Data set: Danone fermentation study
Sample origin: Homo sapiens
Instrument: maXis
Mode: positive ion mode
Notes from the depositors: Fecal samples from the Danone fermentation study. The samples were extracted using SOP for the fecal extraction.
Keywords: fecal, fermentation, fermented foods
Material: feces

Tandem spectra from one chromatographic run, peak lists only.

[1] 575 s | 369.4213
Ion m/z  Rel. Int.
81.084  3
83.101  4
95.102  8
105.088  3
107.105  4
109.121  4
117.091  2
119.106  6
121.122  3
123.137  5
133.126  7
135.141  10
145.128  2
147.144  20
149.159  5
151.175  3
161.162  23
162.165  2
175.180  8
193.233  3
201.202  3
215.222  3
217.234  3
229.235  3
233.271  4
259.291  3
367.213  6
369.422  100

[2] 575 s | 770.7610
Ion m/z  Rel. Int.
87.058  6
133.126  3
135.142  5
163.177  2
200.162  3
233.273  5
245.274  4
250.300  19
251.304  5
262.302  100
263.306  16
264.308  4
280.317  15
328.387  7
560.651  3
572.646  19
573.652  5
574.663  6
590.589  3
590.660  32
591.668  15
592.669  3
609.673  3
752.747  33
753.744  22
754.749  7
767.666  3
767.716  4

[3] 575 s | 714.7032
Ion m/z  Rel. Int.
135.143  4
145.124  4
147.137  3
149.155  3
158.109  4
175.182  5
177.161  3
199.192  3
201.202  6
203.217  3
211.187  4
215.217  5
217.245  3
229.234  3
295.300  3
304.252  5
321.321  3
339.331  7
340.338  6
414.256  4
414.379  100
415.382  27
416.385  5
432.391  6
433.394  5
696.680  4
711.643  3
712.694  4

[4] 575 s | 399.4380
Ion m/z  Rel. Int.
91.072  2
93.084  2
95.099  2
97.082  19
109.083  16
110.087  4
121.124  2
123.103  3
131.108  2
133.125  3
135.141  3
147.147  3
149.159  2
151.144  3
163.140  3
163.181  4
177.162  3
199.116  2
199.189  2
201.208  2
221.237  2
241.239  4
243.259  2
269.277  3
299.213  2
315.355  3
381.423  3
399.438  100

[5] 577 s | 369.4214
Ion m/z  Rel. Int.
81.083  4
83.100  3
95.102  6
97.118  4
109.120  7
111.136  3
119.106  4
121.124  4
123.139  4
133.126  4
135.141  10
147.144  22
149.159  6
159.148  2
161.161  18
162.165  3
165.195  2
175.180  7
179.211  2
193.229  2
203.217  4
215.221  4
217.233  3
233.269  4
243.256  4
259.291  2
367.209  2
369.421  100

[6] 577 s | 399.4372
Ion m/z  Rel. Int.
79.068  3
95.100  7
97.083  6
109.084  10
121.114  3
125.020  3
131.103  3
135.071  3
135.138  7
145.126  4
159.144  4
161.157  6
175.181  3
220.978  4
233.270  4
258.284  4
259.258  7
271.177  5
271.290  4
299.149  3
300.218  3
317.387  4
379.407  3
381.425  3
397.359  3
397.405  5
397.457  12
399.442  100

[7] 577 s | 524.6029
Ion m/z  Rel. Int.
81.090  3
99.097  3
108.101  3
109.121  3
208.221  2
237.289  3
238.297  10
250.301  100
251.303  17
252.313  8
264.321  31
265.295  3
265.320  7
268.318  23
282.333  5
284.334  3
296.320  2
317.235  3
321.859  3
337.167  3
476.573  5
488.581  15
506.594  66
507.599  30
508.600  10
509.602  3
522.697  19
524.604  2

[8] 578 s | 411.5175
Ion m/z  Rel. Int.
81.103  33
95.117  88
97.100  31
107.090  31
109.106  30
109.142  90
119.128  73
121.150  100
123.088  38
135.133  31
149.155  48
156.185  39
158.153  30
161.157  56
163.163  52
163.210  57
164.176  36
166.160  34
173.077  44
175.174  41
175.211  30
177.226  69
191.247  77
217.244  31
231.263  57
290.224  36
296.353  32
319.230  31

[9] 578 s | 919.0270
Ion m/z  Rel. Int.
87.076  50
99.117  51
101.134  48
115.117  27
117.134  100
157.180  41
159.196  23
175.198  91
186.195  40
215.227  53
233.261  52
244.258  75
273.291  79
302.322  57
302.826  30
331.355  36
360.385  30
389.405  37
447.460  44
505.528  43
563.590  44
621.658  65
679.718  53
737.781  53
795.846  40
853.904  35
911.974  29
917.473  36

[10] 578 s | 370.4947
Ion m/z  Rel. Int.
83.116  32
95.121  29
109.141  58
113.966  16
119.134  18
121.145  16
133.155  52
135.167  36
137.181  13
147.172  69
149.190  21
159.172  13
161.192  100
162.198  40
163.213  14
173.199  19
174.080  13
175.213  64
189.241  15
201.253  13
203.257  27
217.269  14
229.284  13
243.306  20
257.156  22
257.325  16
355.197  20
368.281  19

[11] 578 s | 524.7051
Ion m/z  Rel. Int.
99.115  9
101.107  12
101.134  8
145.031  7
158.969  8
163.070  6
166.155  7
190.239  7
216.268  6
217.206  6
223.253  7
229.230  8
243.224  8
251.273  8
251.304  8
462.566  7
488.669  18
506.684  100
507.693  35
508.698  10
521.512  9
522.604  7
522.682  13
522.740  9
522.799  93

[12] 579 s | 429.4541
Ion m/z  Rel. Int.
85.116  3
95.104  2
121.124  3
135.105  2
137.122  4
149.124  7
163.142  10
164.112  10
165.122  82
166.123  4
173.135  3
175.144  6
176.115  3
177.123  10
186.136  4
187.148  2
190.139  2
191.141  7
204.154  3
205.161  19
219.177  6
243.220  2
289.273  3
401.417  3
411.450  2
427.339  4
427.385  9
429.455  100

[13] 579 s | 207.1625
Ion m/z  Rel. Int.
83.075  7
83.088  3
107.082  2
124.111  11
125.087  1
148.113  29
149.118  3
150.086  2
165.144  76
166.130  13
167.126  3
197.189  2
207.162  100

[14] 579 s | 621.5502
Ion m/z  Rel. Int.
81.042  15
99.098  21
115.094  19
117.110  48
175.164  29
215.184  32
227.243  47
233.220  33
244.210  33
247.880  44
267.227  27
273.242  19
273.736  14
302.260  15
351.287  30
389.324  43
409.351  24
438.373  30
438.871  19
447.378  43
467.397  15
467.910  19
496.421  15
505.422  30
563.485  22
619.483  100
619.554  28
619.613  17

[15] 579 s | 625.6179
Ion m/z  Rel. Int.
81.045  6
99.097  5
117.112  15
157.151  5
186.158  8
215.183  5
233.219  4
247.875  8
248.209  4
273.237  4
313.266  6
314.259  4
371.309  5
380.314  5
380.818  4
389.327  10
409.842  4
447.372  5
448.381  6
449.388  4
467.403  4
468.403  5
505.428  9
563.481  11
621.531  6
622.142  5
623.581  7
625.622  100

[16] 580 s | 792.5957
Ion m/z  Rel. Int.
87.043  2
117.091  3
165.120  1
175.130  1
183.083  1
185.041  1
206.139  1
218.159  1
279.106  1
290.875  1
482.310  1
483.308  1
510.301  1
595.486  1
610.579  1
623.452  1
628.596  2
683.373  1
701.485  1
741.031  1
747.489  3
759.600  1
775.546  1
789.536  2
789.591  3
790.554  2
790.615  2
792.597  100

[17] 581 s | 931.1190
Ion m/z  Rel. Int.
87.043  10
117.089  6
175.134  5
203.129  3
215.143  3
233.172  3
389.256  3
445.282  3
447.291  7
505.331  6
563.375  6
621.412  8
679.450  5
680.461  3
737.503  9
795.555  3
796.560  4
853.580  5
907.618  5
908.117  8
908.616  4
911.621  5
921.147  3
927.664  2
928.147  21
928.645  21
929.160  42
931.124  100

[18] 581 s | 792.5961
Ion m/z  Rel. Int.
108.087  3
117.090  3
163.084  2
186.123  1
209.115  2
215.145  1
312.297  2
349.262  2
380.261  1
447.299  2
482.300  2
505.337  2
617.669  2
623.453  2
624.455  2
625.436  2
629.592  2
644.302  2
747.487  3
788.593  2
789.050  2
789.193  2
789.241  2
789.547  5
789.599  2
790.069  2
790.571  2
792.597  100

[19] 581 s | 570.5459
Ion m/z  Rel. Int.
81.070  2
85.100  2
139.115  2
254.282  5
266.284  17
267.286  3
268.263  4
268.300  2
269.271  3
280.305  7
281.302  2
284.293  21
285.297  4
298.311  11
302.307  7
303.301  2
316.318  2
326.303  2
510.493  2
516.512  3
534.530  17
535.529  6
552.433  2
552.535  49
553.543  23
554.545  7
567.579  3
570.546  100

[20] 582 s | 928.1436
Ion m/z  Rel. Int.
87.043  61
99.078  18
117.089  25
175.131  18
177.119  13
203.127  17
233.171  10
447.291  11
505.330  13
563.380  13
621.420  15
679.460  21
680.464  10
737.497  22
738.501  15
795.552  21
853.586  11
878.600  13
907.623  31
908.122  29
908.624  15
909.115  15
911.610  14
912.620  10
924.001  12
925.671  27
926.153  16
928.142  100

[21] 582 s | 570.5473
Ion m/z  Rel. Int.
97.102  2
109.101  1
125.094  2
160.099  2
211.128  2
212.140  2
233.117  4
254.287  3
266.286  6
267.287  2
268.263  6
280.301  2
284.295  17
285.186  2
285.305  3
298.309  4
303.312  2
316.319  2
326.303  2
337.116  2
516.517  2
534.528  8
535.533  4
552.533  43
553.539  24
554.539  6
567.571  2
570.546  100

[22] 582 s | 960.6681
Ion m/z  Rel. Int.
87.044  2
101.098  1
117.089  3
175.133  3
233.174  3
272.967  1
389.250  2
447.308  1
503.325  2
505.334  2
563.380  2
619.398  1
621.415  3
679.455  2
680.464  2
737.500  3
793.514  2
795.556  2
956.687  1
957.150  2
957.203  2
957.682  4
957.990  2
958.094  2
958.187  16
958.694  20
959.102  1
960.668  100

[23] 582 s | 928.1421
Ion m/z  Rel. Int.
87.042  77
99.078  9
101.098  13
117.087  12
203.128  20
233.171  11
287.190  9
417.248  8
447.294  16
505.330  10
563.380  9
621.419  13
679.460  15
737.504  12
738.489  8
795.539  23
796.548  9
853.590  14
879.582  8
907.620  38
908.120  50
908.627  20
909.105  9
924.031  10
924.636  12
925.671  29
926.165  18
928.143  100

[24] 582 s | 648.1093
Ion m/z  Rel. Int.
81.030  8
101.068  5
117.090  8
156.991  5
157.103  9
175.129  8
186.124  11
236.945  5
244.160  6
247.834  7
254.956  12
286.857  6
331.225  5
337.105  95
338.106  11
361.242  6
397.243  6
447.301  5
505.336  8
525.286  5
563.376  6
608.426  5
640.771  5
645.462  6
645.510  9
645.783  6
646.462  6
648.106  100

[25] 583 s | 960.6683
Ion m/z  Rel. Int.
101.094  1
115.075  1
117.088  2
175.132  2
291.216  1
447.297  2
503.317  1
505.332  1
563.375  1
621.419  2
679.462  2
737.487  1
793.523  1
795.538  2
796.542  1
851.579  1
853.590  2
854.592  1
911.638  1
936.641  1
950.184  1
957.185  3
957.327  1
957.673  3
958.186  19
958.328  1
958.692  16
960.665  100

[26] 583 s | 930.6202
Ion m/z  Rel. Int.
87.043  13
101.093  2
117.091  7
118.094  2
175.130  2
203.127  4
233.174  3
255.156  2
313.198  2
447.304  2
505.329  2
563.376  3
621.424  3
679.460  2
737.505  2
795.539  2
885.127  2
907.620  7
908.115  8
908.624  4
909.122  3
926.690  2
927.639  3
928.144  23
928.644  20
929.016  2
929.066  2
930.620  100

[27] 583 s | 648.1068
Ion m/z  Rel. Int.
81.029  4
99.081  4
101.071  4
117.089  6
131.085  3
186.123  4
213.931  4
215.143  5
233.174  4
236.947  6
255.160  3
267.183  4
325.215  5
337.103  46
338.105  5
389.251  6
390.251  4
409.266  7
445.273  4
447.290  4
505.345  7
525.855  4
554.870  3
563.381  4
608.431  6
645.475  6
646.470  4
648.108  100

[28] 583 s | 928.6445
Ion m/z  Rel. Int.
81.029  12
87.042  41
101.069  9
117.086  12
159.137  7
175.134  6
203.129  17
233.171  9
313.207  8
371.241  12
389.244  6
390.243  6
417.244  7
447.285  8
563.380  12
575.189  8
621.409  6
679.455  13
884.609  8
907.609  37
908.115  28
908.618  16
921.674  7
924.690  6
925.658  27
926.159  22
926.661  11
928.652  100

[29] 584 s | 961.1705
Ion m/z  Rel. Int.
81.028  1
87.044  1
99.080  1
117.090  2
175.131  1
233.175  2
313.200  1
360.252  1
447.291  2
505.334  1
563.376  2
621.420  2
679.460  2
737.501  2
738.499  2
795.552  1
796.555  1
853.595  1
854.588  1
950.167  1
957.185  2
957.668  3
958.192  20
958.691  17
959.193  13
959.495  1
959.663  15
961.172  100

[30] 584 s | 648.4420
Ion m/z  Rel. Int.
81.029  3
101.071  2
115.963  2
117.090  4
175.132  4
186.124  2
215.146  5
233.176  5
247.823  2
248.160  2
254.959  3
267.172  5
286.868  2
305.874  2
306.204  2
325.221  2
337.105  47
338.108  5
389.255  3
438.294  3
447.294  2
525.356  3
563.378  4
608.415  2
621.424  4
645.783  2
646.446  4
648.443  100

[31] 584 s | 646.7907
Ion m/z  Rel. Int.
81.029  36
99.078  15
117.090  33
186.124  41
233.176  25
236.949  18
244.165  22
254.958  12
267.176  25
287.197  12
337.106  100
344.902  13
380.248  23
380.741  13
389.259  17
447.294  16
467.308  14
468.291  12
505.334  18
621.412  23
641.440  13
643.464  17
646.789  20

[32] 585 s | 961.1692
Ion m/z  Rel. Int.
81.030  1
99.079  1
117.092  2
175.134  1
233.174  1
244.166  1
389.252  1
447.289  2
505.332  1
563.379  2
621.420  2
679.459  3
680.457  1
737.503  2
795.533  2
796.535  1
853.590  2
911.635  1
949.674  1
950.162  1
957.174  2
957.685  2
957.986  1
958.191  16
958.692  16
959.194  11
959.662  13
961.170  100

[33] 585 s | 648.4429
Ion m/z  Rel. Int.
99.079  3
117.090  4
157.106  2
186.123  3
215.146  2
244.170  2
247.830  4
254.960  2
267.177  3
273.184  3
302.210  2
305.873  4
306.207  2
325.219  3
337.105  24
338.107  3
389.251  4
438.283  3
438.787  2
447.294  3
467.308  3
563.382  4
564.385  2
621.422  2
645.511  2
646.445  3
646.495  2
648.442  100

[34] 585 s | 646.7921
Ion m/z  Rel. Int.
81.029  15
99.080  19
117.090  39
157.102  12
175.131  18
186.124  16
215.142  15
233.178  16
244.166  14
247.828  41
248.164  13
267.180  17
286.857  12
302.204  16
305.877  24
331.212  13
337.104  100
351.222  14
389.250  24
409.269  19
438.291  14
447.291  28
467.306  15
505.337  21
563.385  14
621.417  17
644.466  12
646.794  20

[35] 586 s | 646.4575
Ion m/z  Rel. Int.
81.030  33
99.079  39
117.089  72
157.102  25
157.120  21
175.130  39
186.125  35
215.146  42
233.175  37
244.165  38
247.832  60
267.175  55
273.187  41
302.208  31
305.876  26
306.204  22
325.221  31
331.229  41
337.104  100
344.903  23
389.254  37
409.270  24
438.283  29
447.295  28
545.374  23
621.419  34
643.492  29
646.457  64

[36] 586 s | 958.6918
Ion m/z  Rel. Int.
81.031  6
87.042  5
99.078  7
117.088  20
175.133  16
233.174  8
389.257  10
447.293  16
505.334  18
506.340  6
563.377  24
564.380  5
621.417  17
679.457  15
680.460  6
737.501  18
738.505  9
795.542  16
796.544  6
853.587  20
854.587  10
911.625  9
912.627  9
955.724  10
956.214  11
956.708  9
957.190  13
958.691  100

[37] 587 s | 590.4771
Ion m/z  Rel. Int.
123.050  5
133.097  5
142.937  28
200.161  4
217.158  4
229.155  4
242.285  4
262.190  4
275.164  9
283.176  4
310.312  7
311.313  4
431.353  5
505.494  4
511.288  14
511.874  4
512.284  9
513.002  4
565.435  5
570.072  5
572.574  6
587.427  11
587.548  53
587.773  4
588.385  5
588.453  9
588.558  26
590.480  100

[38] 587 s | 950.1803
Ion m/z  Rel. Int.
87.041  31
99.078  29
101.094  34
117.090  100
157.121  44
159.135  28
175.133  71
215.145  71
233.174  47
244.165  58
273.188  71
302.208  55
302.709  30
331.227  33
360.253  41
389.265  30
447.294  30
505.337  38
563.381  31
621.421  28
679.467  37
737.499  48
795.544  39
853.587  40
945.652  65
946.146  97
946.646  96
947.153  30

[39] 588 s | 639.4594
Ion m/z  Rel. Int.
81.029  46
99.078  44
117.089  100
157.123  36
175.133  57
186.124  45
215.141  40
233.174  51
247.829  94
248.169  34
267.177  67
302.211  61
325.197  41
331.237  30
337.104  40
380.242  34
389.251  55
409.268  54
409.772  31
438.287  43
447.294  87
467.311  33
496.331  35
496.833  34
505.337  56
563.374  52
621.416  30
636.932  30

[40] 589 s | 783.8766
Ion m/z  Rel. Int.
81.030  4
87.043  6
99.079  7
117.089  6
123.092  4
175.131  5
186.126  3
200.124  4
233.173  3
255.229  6
267.175  5
286.861  5
363.918  5
371.240  3
380.248  4
409.776  4
438.288  4
447.290  5
525.339  8
679.451  4
738.501  4
780.598  5
780.902  4
781.210  4
781.539  12
781.882  20
782.226  21
783.875  100

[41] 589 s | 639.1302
Ion m/z  Rel. Int.
81.030  53
99.079  39
115.074  35
117.090  66
157.101  35
175.133  38
186.124  99
233.173  62
244.165  30
247.832  53
267.178  36
273.186  39
286.856  33
305.873  35
371.238  31
380.243  38
389.251  36
409.269  64
438.288  48
438.790  36
447.287  100
467.311  51
496.326  37
505.339  47
525.350  45
563.370  31
621.413  35
622.417  31

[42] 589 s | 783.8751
Ion m/z  Rel. Int.
81.027  4
87.041  7
115.074  5
117.094  6
186.121  3
215.160  3
233.174  5
244.164  3
305.880  3
363.917  6
380.246  5
389.249  3
409.263  4
438.789  3
554.372  4
621.441  4
737.513  6
776.567  4
777.541  5
780.540  5
780.654  4
781.218  4
781.526  5
781.594  6
781.774  4
781.887  7
782.218  17
783.878  100

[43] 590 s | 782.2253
Ion m/z  Rel. Int.
81.028  25
87.043  32
101.067  28
157.121  28
258.161  23
302.208  30
338.418  25
363.924  36
389.252  29
422.296  30
429.279  36
467.306  34
496.334  23
505.339  36
525.349  100
555.381  25
563.377  58
679.446  37
737.511  29
778.526  31
779.527  60
780.576  42
780.685  22
782.225  76

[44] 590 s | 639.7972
Ion m/z  Rel. Int.
81.029  43
115.075  42
117.090  100
157.120  54
175.134  40
186.125  39
228.814  35
244.167  50
247.831  99
267.177  79
273.184  43
286.863  57
325.205  86
357.281  36
380.248  50
389.251  66
409.268  56
409.775  37
438.286  70
447.300  64
467.313  61
467.811  52
496.327  53
505.328  54
525.347  34
563.375  58
621.417  42
638.086  38

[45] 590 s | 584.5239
Ion m/z  Rel. Int.
95.084  6
109.098  5
123.118  4
137.131  4
240.265  9
252.269  32
253.272  8
267.230  5
270.278  27
271.285  11
272.259  21
309.129  4
506.499  12
507.498  5
524.442  8
524.507  100
525.436  4
525.509  37
526.511  10
564.544  5
566.514  32
567.511  20
568.524  4
581.284  4
581.475  58
582.469  23
582.547  8
584.527  64

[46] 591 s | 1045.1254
Ion m/z  Rel. Int.
427.266  1
936.609  1
958.172  1
959.651  7
960.148  13
960.505  2
960.669  100
960.913  2
961.168  99
961.304  1
961.449  2
961.673  57
961.879  3
962.173  24
962.602  1
962.680  10
962.963  2
963.186  4
963.693  1
1021.608  3
1022.121  2
1041.114  2
1041.201  1
1045.131  3

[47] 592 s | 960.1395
Ion m/z  Rel. Int.
87.043  11
117.089  7
157.121  5
175.134  5
389.254  8
447.295  6
505.332  8
506.339  4
563.374  13
564.379  4
621.413  12
679.460  11
680.461  5
737.502  17
738.506  6
795.544  12
796.546  6
853.587  11
854.591  6
911.625  5
936.642  9
937.136  7
937.648  3
956.208  6
957.171  10
957.668  20
958.193  56
960.146  100

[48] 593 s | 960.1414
Ion m/z  Rel. Int.
87.042  9
99.079  4
117.091  5
175.133  4
389.249  6
447.293  6
505.336  10
506.338  4
563.381  7
621.416  10
679.455  10
680.463  5
737.504  12
738.508  3
795.542  8
796.547  3
853.582  9
854.601  5
911.620  7
936.641  5
937.144  6
937.641  6
955.704  5
956.218  4
957.166  22
957.667  19
958.189  56
960.145  100

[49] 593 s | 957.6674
Ion m/z  Rel. Int.
87.042  77
101.094  22
117.092  35
157.102  27
175.131  51
233.172  23
313.198  22
389.253  49
447.293  62
505.335  25
563.379  60
564.382  21
621.421  85
679.458  71
680.460  28
737.500  88
738.510  37
795.543  65
796.540  29
853.585  38
911.639  22
912.630  24
936.627  58
937.133  55
937.631  29
954.704  22
955.715  57
957.665  100

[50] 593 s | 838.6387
Ion m/z  Rel. Int.
87.042  5
99.079  7
175.130  5
206.139  3
233.175  5
306.210  5
389.251  4
409.272  5
438.298  4
447.292  4
467.313  5
496.832  4
500.312  4
525.351  3
525.857  6
553.356  6
554.368  4
641.449  3
677.505  4
678.515  6
757.522  4
783.848  4
795.550  3
835.590  10
835.815  3
836.075  7
836.588  5
838.640  100

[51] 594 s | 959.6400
Ion m/z  Rel. Int.
87.042  10
99.079  4
117.089  6
233.172  4
302.206  3
389.253  5
447.294  7
505.338  9
563.382  10
621.416  9
622.418  4
679.459  9
680.462  4
737.504  9
738.502  4
795.541  8
796.547  3
853.589  6
911.625  4
912.627  3
936.636  6
937.142  7
937.634  6
955.717  7
956.230  5
957.166  25
957.670  20
959.644  100
